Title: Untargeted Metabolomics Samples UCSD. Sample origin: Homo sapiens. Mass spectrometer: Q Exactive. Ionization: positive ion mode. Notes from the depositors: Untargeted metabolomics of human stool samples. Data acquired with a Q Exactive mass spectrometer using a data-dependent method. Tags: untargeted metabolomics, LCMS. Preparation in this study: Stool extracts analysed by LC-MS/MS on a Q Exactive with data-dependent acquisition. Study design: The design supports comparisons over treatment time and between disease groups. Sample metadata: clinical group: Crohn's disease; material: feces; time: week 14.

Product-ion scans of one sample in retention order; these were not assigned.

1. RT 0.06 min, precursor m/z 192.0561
87.092 = 4%
107.960 = 8%
149.014 = 10%
151.029 = 100%
152.033 = 5%
153.028 = 14%
167.024 = 10%
169.040 = 56%
170.043 = 3%
171.038 = 9%
179.036 = 9%
192.056 = 3%

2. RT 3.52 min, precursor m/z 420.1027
67.055 = 10%
69.070 = 6%
81.070 = 7%
84.081 = 8%
85.028 = 6%
91.891 = 13%
95.086 = 14%
103.915 = 5%
105.034 = 12%
106.050 = 8%
107.085 = 8%
109.101 = 12%
114.115 = 6%
119.086 = 8%
120.921 = 5%
121.101 = 8%
129.054 = 6%
139.152 = 7%
175.149 = 6%
193.880 = 8%
344.104 = 8%
420.103 = 100%

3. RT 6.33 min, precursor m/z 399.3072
55.947 = 6%
57.070 = 10%
61.092 = 7%
83.086 = 9%
85.029 = 10%
95.086 = 14%
128.954 = 22%
133.169 = 6%
153.802 = 7%
182.106 = 7%
184.889 = 10%
256.244 = 7%
276.831 = 9%
306.689 = 7%
381.245 = 9%
399.308 = 100%

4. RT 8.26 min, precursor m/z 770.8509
85.045 = 3%
90.977 = 45%
144.899 = 3%
158.964 = 62%
226.952 = 100%
227.955 = 5%
294.939 = 4%
343.774 = 4%
362.927 = 18%
384.756 = 3%
640.407 = 3%
690.682 = 3%
740.895 = 4%

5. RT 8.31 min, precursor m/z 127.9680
77.001 = 27%
82.065 = 4%
85.007 = 4%
86.007 = 100%
86.941 = 3%
95.012 = 7%
111.969 = 55%
112.967 = 6%

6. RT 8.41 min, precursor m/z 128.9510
77.999 = 35%
86.007 = 7%
87.004 = 100%
96.009 = 4%
111.969 = 4%
112.967 = 6%
113.964 = 61%

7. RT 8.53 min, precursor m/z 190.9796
59.050 = 5%
82.014 = 5%
100.024 = 8%
105.963 = 71%
107.960 = 13%
110.009 = 26%
121.966 = 13%
123.965 = 13%
128.020 = 100%
146.030 = 8%
146.981 = 3%
148.977 = 3%
149.953 = 28%
151.035 = 4%
151.950 = 4%
167.964 = 8%

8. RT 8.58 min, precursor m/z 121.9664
56.965 = 25%
61.008 = 5%
62.929 = 11%
70.013 = 51%
79.018 = 100%
88.023 = 27%
103.956 = 4%
121.966 = 15%

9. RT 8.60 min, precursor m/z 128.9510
77.999 = 30%
86.007 = 6%
87.004 = 100%
96.009 = 5%
111.969 = 4%
113.964 = 54%
